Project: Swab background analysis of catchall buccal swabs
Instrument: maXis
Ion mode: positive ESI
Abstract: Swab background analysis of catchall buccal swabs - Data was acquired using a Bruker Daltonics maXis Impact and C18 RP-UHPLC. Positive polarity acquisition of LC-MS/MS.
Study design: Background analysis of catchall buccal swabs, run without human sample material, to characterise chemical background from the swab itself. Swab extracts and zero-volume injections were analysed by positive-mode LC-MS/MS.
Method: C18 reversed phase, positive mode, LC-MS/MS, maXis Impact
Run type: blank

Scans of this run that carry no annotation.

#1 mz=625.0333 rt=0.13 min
strong (>30%): 622.028 623.031
medium (5-30%): 540.006 477.989 558.015
weak (<5%): 393.971 541.006 455.987 475.992 331.953 413.977 415.973 351.962

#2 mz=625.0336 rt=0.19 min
strong (>30%): 622.028 623.031
medium (5-30%): 540.005 477.988
weak (<5%): 475.993 558.015 541.007 393.969 455.987 413.977 415.972 331.954 289.944

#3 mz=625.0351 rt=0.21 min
strong (>30%): 622.029 623.031
medium (5-30%): 540.005 477.990 558.016
weak (<5%): 455.988 393.970 415.971 475.992 541.008 413.976 331.955 289.943

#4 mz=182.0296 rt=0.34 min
strong (>30%): 97.970 144.998 113.963 159.011 112.971 108.976 110.956 130.982 80.945
medium (5-30%): 118.945 154.995 126.987 116.967 141.002 101.951 78.967 142.983 94.960 128.936 169.012 131.980 79.938

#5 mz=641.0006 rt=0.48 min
strong (>30%): 602.021 158.096 533.685 87.056 227.925 580.823 528.197
medium (5-30%): 623.009 411.296 506.780 404.806 118.002 498.297 133.924 455.990 481.802 508.279 358.208 516.831 441.661 475.993 503.003

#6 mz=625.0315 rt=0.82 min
strong (>30%): 622.029 623.031
medium (5-30%): 540.006 477.989 558.016
weak (<5%): 541.007 455.987 393.970 475.992 331.953 413.976 351.960 415.972 289.943

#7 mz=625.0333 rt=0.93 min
strong (>30%): 622.029 623.031
medium (5-30%): 540.005 477.989
weak (<5%): 558.016 393.971 541.007 475.992 455.987 413.977 415.972 289.943

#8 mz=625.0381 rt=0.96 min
strong (>30%): 622.029 623.031
medium (5-30%): 540.005 477.988
weak (<5%): 558.017 541.008 393.971 475.993 331.954 455.988 415.971 413.978

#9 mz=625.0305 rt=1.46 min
strong (>30%): 622.029 623.031
medium (5-30%): 540.005 477.989
weak (<5%): 393.970 558.017 475.991 455.985 541.007

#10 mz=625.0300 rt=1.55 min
strong (>30%): 622.028 623.031
medium (5-30%): 540.004 477.989
weak (<5%): 558.015 393.970 475.993 541.008 331.953 455.987 415.973 413.976

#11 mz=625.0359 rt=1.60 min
strong (>30%): 622.028 623.031
medium (5-30%): 540.004 477.989 558.015
weak (<5%): 475.993 541.007 393.970 455.987 331.954 415.971 413.977

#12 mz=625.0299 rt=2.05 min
strong (>30%): 622.028 623.030
medium (5-30%): 540.006 477.989 558.015
weak (<5%): 393.968 475.992 541.007 415.972 455.987 331.952 413.976

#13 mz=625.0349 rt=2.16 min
strong (>30%): 622.028 623.030
medium (5-30%): 540.005 477.988 558.017
weak (<5%): 393.969 475.992 455.989 541.010 413.976 415.973 331.953 289.942

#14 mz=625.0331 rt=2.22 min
strong (>30%): 622.028 623.031
medium (5-30%): 540.005 477.989 558.015
weak (<5%): 475.993 393.969 541.007 331.951 455.987 413.976 415.975 351.959

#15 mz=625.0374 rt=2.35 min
strong (>30%): 622.028 623.031
medium (5-30%): 540.006 477.990
weak (<5%): 558.016 541.009 475.993 393.971 455.987 415.972 413.977 289.943

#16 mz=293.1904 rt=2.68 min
strong (>30%): 202.109 102.092 145.050
medium (5-30%): 123.116 84.081 193.142 101.024 254.909 203.112 128.107 121.102 99.042 228.122 216.895 95.085 146.048 81.069 215.937 168.914 102.071 256.163 103.094

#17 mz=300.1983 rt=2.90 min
strong (>30%): 202.107 145.050 159.064 216.124 143.096 245.151
medium (5-30%): 102.091 85.066 123.118 99.046 115.038 101.026 204.114 169.095 149.981 98.064 227.141 144.068 246.149 256.904 146.053 93.073

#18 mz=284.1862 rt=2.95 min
strong (>30%): 202.109 145.050
medium (5-30%): 123.118 101.026 99.044 228.121 79.057 111.989 81.073 182.065 94.069 156.112 204.111 162.081 243.151 199.877 220.144 205.026 266.889 124.993 168.137 203.112

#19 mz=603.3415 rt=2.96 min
strong (>30%): 567.361 568.366 202.108
medium (5-30%): 485.280 172.097 570.368 525.240 129.112 486.301 567.040 506.747 110.095 284.193 392.875 396.960 329.947 361.051 388.768 508.189 217.072 351.844 404.306

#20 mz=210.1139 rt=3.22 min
strong (>30%): 108.068 106.066 149.071 134.048 123.091
medium (5-30%): 107.068 94.064 121.076 109.072 104.050 150.074 132.045 124.086 135.101 140.987 81.057 159.055 181.953 111.052 95.070 135.053 148.088

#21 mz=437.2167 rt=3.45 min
strong (>30%): 437.219
medium (5-30%): 87.043 301.162 212.008 186.117 257.135 136.923 235.080 345.178 205.918 399.248 117.067 172.902 294.845 331.223 229.152 263.883 293.095 327.150 246.925 346.883 183.151

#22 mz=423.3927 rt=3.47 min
strong (>30%): 421.239 212.201
medium (5-30%): 112.112 130.123 202.107 145.050 213.205
weak (<5%): 303.089 346.139 242.016 164.125 421.303 376.224 290.105 382.054 330.793 272.984 271.174 300.901 150.079 183.113 205.132

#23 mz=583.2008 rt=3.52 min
strong (>30%): 303.095
medium (5-30%): 304.097
weak (<5%): 305.100

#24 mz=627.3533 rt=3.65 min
strong (>30%): 627.354 624.031
medium (5-30%): 625.030 542.000 383.230
weak (<5%): 376.205 371.975 251.923 477.984 622.020 293.022 553.730 623.327 450.223 541.008 373.976 403.140 495.142 458.414 313.903 309.099 335.951

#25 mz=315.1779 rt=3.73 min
strong (>30%): 315.177
medium (5-30%): 295.200 164.898 273.134 149.072 297.127 196.087 313.202 200.925 272.170 168.068 160.931 172.105 177.968 124.988 84.082 139.076 233.066 285.172 310.891 231.079 225.149

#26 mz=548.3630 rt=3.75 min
strong (>30%): 103.076 147.103
medium (5-30%): 548.359 89.057 104.082 148.101 182.189 370.868 153.073 270.097 528.791 177.116 303.037 445.787 117.091 184.169 133.088 425.423 158.079 398.447 149.107 165.096

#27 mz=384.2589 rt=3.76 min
strong (>30%): 313.207 331.212 367.232 89.060 155.069 295.196 131.075 87.045 280.159 359.244 211.120 325.879 129.055 288.195 145.060 207.053 272.885 148.088 149.072 123.121 313.368 121.072

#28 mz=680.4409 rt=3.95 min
strong (>30%): 103.075 147.102 680.439
medium (5-30%): 663.407 133.088 177.112 159.105 148.105 407.222 104.081 93.957 172.095 147.957 459.248 113.064 236.176 279.177 323.215 331.137 89.059 534.889 382.182

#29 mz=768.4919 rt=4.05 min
strong (>30%): 768.493 147.103 103.076
medium (5-30%): 117.092 133.087 161.115 384.257 279.195 115.077 128.956 104.079 353.936 203.132 123.084 89.062 359.987 87.047 766.879 741.919 382.917 533.231 323.224

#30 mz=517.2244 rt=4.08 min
strong (>30%): 517.223
medium (5-30%): 123.092 149.074 515.357 173.079 514.352 271.155 445.195 88.037 257.109 321.201 503.071 247.140 297.134 150.076 229.104 145.057 287.022 308.879 222.165 226.948 349.187

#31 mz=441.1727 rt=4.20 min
strong (>30%): 441.172
medium (5-30%): 103.076 147.100 131.107
weak (<5%): 89.062 331.122 172.097 177.108 269.102 407.223 144.075 385.137 437.230 133.091 277.092 247.121 142.951 134.090 239.108 133.994 244.985 433.254

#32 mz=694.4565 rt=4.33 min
strong (>30%): 103.075 147.102
medium (5-30%): 191.128 148.104 104.080 177.110 293.195 279.181 249.170 694.450 341.219
weak (<5%): 133.088 235.153 323.207 337.226 175.128 89.061 310.218 105.080 297.189 117.091 383.235

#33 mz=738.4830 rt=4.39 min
strong (>30%): 103.075 147.102
medium (5-30%): 191.127 148.107 738.479 89.059 253.167 249.173 297.191 117.090 133.089
weak (<5%): 177.112 398.287 235.153 293.191 354.252 445.182 361.138 279.177 175.102 323.205 386.243

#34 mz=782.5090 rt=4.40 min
strong (>30%): 103.075 147.102
medium (5-30%): 782.507 235.153 279.180 191.128 104.081 337.222 131.106 133.088 177.112 148.104 117.091 381.255 323.205
weak (<5%): 249.172 398.273 131.071 429.265 161.116 89.062 265.167

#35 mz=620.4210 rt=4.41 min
strong (>30%): 540.005 558.015 477.988
medium (5-30%): 413.978 475.993 393.970 415.972 455.987 541.008 331.954 289.944 103.076 351.960 125.992 457.985 559.016 353.958 131.106
weak (<5%): 371.970 620.417 291.940 395.964

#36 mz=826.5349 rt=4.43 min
strong (>30%): 103.076 147.102
medium (5-30%): 826.538 191.128 133.085 177.113 367.233 148.108 235.152 117.092 173.116 192.130 337.219 129.089 426.274 425.273 161.118 469.296 513.322
weak (<5%): 131.110 265.165 341.220

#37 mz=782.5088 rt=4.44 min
strong (>30%): 147.102 103.076 782.506
medium (5-30%): 191.129 235.156 490.045 175.131 172.094 131.110 469.875 161.115 323.205 117.094 162.131 601.378 765.398 360.224 549.340 592.220 437.909 558.136 377.092

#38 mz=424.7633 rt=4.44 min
strong (>30%): 407.223 103.075 319.171 363.197 147.101 275.145 320.183
medium (5-30%): 364.196 193.061 191.130 212.102 408.230 151.078 331.212 156.074 163.026 172.097 233.069 303.112 199.093 211.073 403.224

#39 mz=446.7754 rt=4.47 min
strong (>30%): 103.076 149.072 407.225 363.197 319.176 133.085
medium (5-30%): 408.230 147.101 123.092 433.241 275.146 156.077 129.072 323.110 403.224 364.205 172.097 297.128 231.120 189.040 169.080 320.176

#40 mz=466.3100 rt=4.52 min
strong (>30%): 103.075 147.103 407.226 451.257 251.080 87.046 127.084 104.078 148.114 418.840 420.822 234.120 439.183 250.962 363.192 190.087 173.103 102.066 299.369 338.093 448.259 141.956

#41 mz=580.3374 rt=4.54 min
strong (>30%): 580.337
medium (5-30%): 259.109 219.078 521.292
weak (<5%): 155.072 200.104 170.092 477.266 217.109 149.072 495.277 257.139 389.214 193.096 185.077 214.116 287.145 405.207 213.113 271.149 156.076 103.075

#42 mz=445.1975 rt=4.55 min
strong (>30%): 123.092 149.071
medium (5-30%): 108.069 323.114 150.075 124.092 297.135 106.066 121.077 134.050 298.137 271.154 219.076
weak (<5%): 251.101 151.080 349.131 193.063 193.098 107.072 233.054 211.070 274.085

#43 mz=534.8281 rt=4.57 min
strong (>30%): 103.075 451.252 147.101 89.059 495.274
medium (5-30%): 191.131 491.276 177.112 173.099 133.086 447.249 217.124 193.101 151.086 129.073 195.112 148.105 123.060 319.178 121.070 452.256 297.154

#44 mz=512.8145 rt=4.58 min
strong (>30%): 219.077 217.108 155.071 173.081
medium (5-30%): 281.113 497.213 261.133 325.139 111.044 435.175 220.080 268.083 218.111 263.103 391.148 498.216 199.097
weak (<5%): 175.050 479.203 107.070 174.084 156.073

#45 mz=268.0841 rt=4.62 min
strong (>30%): 219.078 163.028 175.048 147.057 100.993
medium (5-30%): 132.044 145.019 177.034 181.037 155.068 220.078 175.077 197.056 195.040 198.065 165.022 120.047 141.022 245.072 152.961 246.088 93.055

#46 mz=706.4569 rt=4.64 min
strong (>30%): 706.455 103.076 133.087
medium (5-30%): 147.101 117.090 191.133 177.113 276.072 89.059 221.140 277.067 148.104 235.156 219.073 115.076 223.163 104.080 113.060 159.100 279.183 212.040 280.179

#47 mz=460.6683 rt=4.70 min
strong (>30%): 244.068 458.196 155.071 180.044
medium (5-30%): 289.037 167.036 189.048 245.068 145.023 154.029 158.048 271.026 179.001 377.091 222.053 243.068 249.042 205.016 111.044 257.051 160.990 199.097

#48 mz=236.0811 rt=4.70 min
strong (>30%): 155.071 145.018 163.029 100.991 141.023 139.007 111.044
medium (5-30%): 113.060 159.033 185.012 123.011 185.051 157.018 120.997 167.037 119.001 127.075 211.066 169.018 229.073 203.027 181.037

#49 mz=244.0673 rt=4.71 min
strong (>30%): 116.964 179.002 160.991 134.975 155.070
medium (5-30%): 114.967 158.974 138.983 132.959 205.020 101.059 203.006 142.955 177.002 183.012 154.981 124.094 111.044 172.993 161.992 100.969 128.996

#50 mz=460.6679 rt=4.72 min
strong (>30%): 244.067 458.197 180.044 155.070
medium (5-30%): 289.036 167.036 189.049 245.066 158.049 145.022 249.042 167.053 179.001 111.043 377.090 154.029 457.194 205.015 271.025 222.054 184.048 257.049

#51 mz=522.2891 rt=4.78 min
strong (>30%): 155.070
medium (5-30%): 173.081 217.107 455.186 111.045 389.181 261.133 433.204 377.092 199.103 156.076 519.187 112.048 345.153 434.205 477.231 157.075 325.112 305.165 390.182 267.054 522.294

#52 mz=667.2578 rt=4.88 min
strong (>30%): 155.071 173.082 653.336 217.107 389.180 667.256 433.206 261.134
medium (5-30%): 477.233 521.258 654.338 565.286 199.097 305.161 111.045 609.310 137.060 345.155 622.027 133.087 287.150 478.233

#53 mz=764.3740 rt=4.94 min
strong (>30%): 764.374
weak (<5%): 155.071

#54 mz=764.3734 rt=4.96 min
strong (>30%): 764.375
weak (<5%): 744.402 761.443 261.132 391.182 155.076 175.094 745.399 193.097

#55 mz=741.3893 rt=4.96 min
strong (>30%): 155.071 217.107 173.081
medium (5-30%): 389.180 199.096 433.207 111.045 261.134 133.086 741.390 477.231 137.059 390.183 218.109 89.060 181.085 156.073 521.260 287.155 565.282
weak (<5%): 739.318 415.191

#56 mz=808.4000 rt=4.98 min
strong (>30%): 808.400
weak (<5%): 87.041 657.266 523.263 390.176 804.451 173.083 155.081 364.046 715.557 788.429 346.850 498.248 426.169 434.207 478.257 588.703 806.522 805.356 262.135 805.700 177.112

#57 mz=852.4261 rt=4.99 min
strong (>30%): 852.423
weak (<5%): 155.071 174.090 217.111 850.008 850.762 175.133 523.244 694.987 261.135 832.447 850.463 332.175 478.228 822.092 144.080 391.184 848.471 154.092 427.134 807.145 550.278

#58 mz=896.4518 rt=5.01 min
strong (>30%): 896.451
medium (5-30%): 177.110 261.134
weak (<5%): 218.113 617.284 305.167 173.079 104.079 742.715 219.114 578.789 434.208 201.110 156.073 319.873 346.132 103.074 127.951 301.053 433.208 622.026 147.101

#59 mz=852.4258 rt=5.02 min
strong (>30%): 852.425
medium (5-30%): 173.080 174.093 136.087 426.169 155.070 617.281 262.135 658.288 554.277 183.102 534.181 549.280 226.083 111.046 384.198 848.813 433.039 477.926 460.472 583.736 115.043

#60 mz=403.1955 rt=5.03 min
strong (>30%): 173.081 155.070 111.044
medium (5-30%): 217.107 403.195 169.087 101.060 231.123 83.048 129.055 156.073 141.090 275.150 127.075 213.109 218.109
weak (<5%): 113.058 200.101 345.156 174.084 112.048 187.096

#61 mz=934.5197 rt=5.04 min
strong (>30%): 934.521 261.133 155.072 217.106 177.114 173.082 477.231 133.086 433.204 917.499 425.175
medium (5-30%): 389.176 481.265 287.148 305.161 609.311 521.258 243.125 199.097 156.077 181.090 434.207

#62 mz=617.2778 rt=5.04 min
strong (>30%): 617.277 155.070 217.107 173.079 540.006
medium (5-30%): 229.107 615.252 149.074 433.211 615.194 123.095 175.128 185.082 425.179 456.008 615.396 416.952 219.079 297.130 151.120 558.024 89.021

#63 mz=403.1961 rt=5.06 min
strong (>30%): 173.081 155.071 111.045 403.195
medium (5-30%): 217.107 101.061 83.050 156.075 174.084 169.087 275.148 129.055 127.079 231.121 112.046 213.113 345.150 115.961 327.150 218.108 171.126 185.117
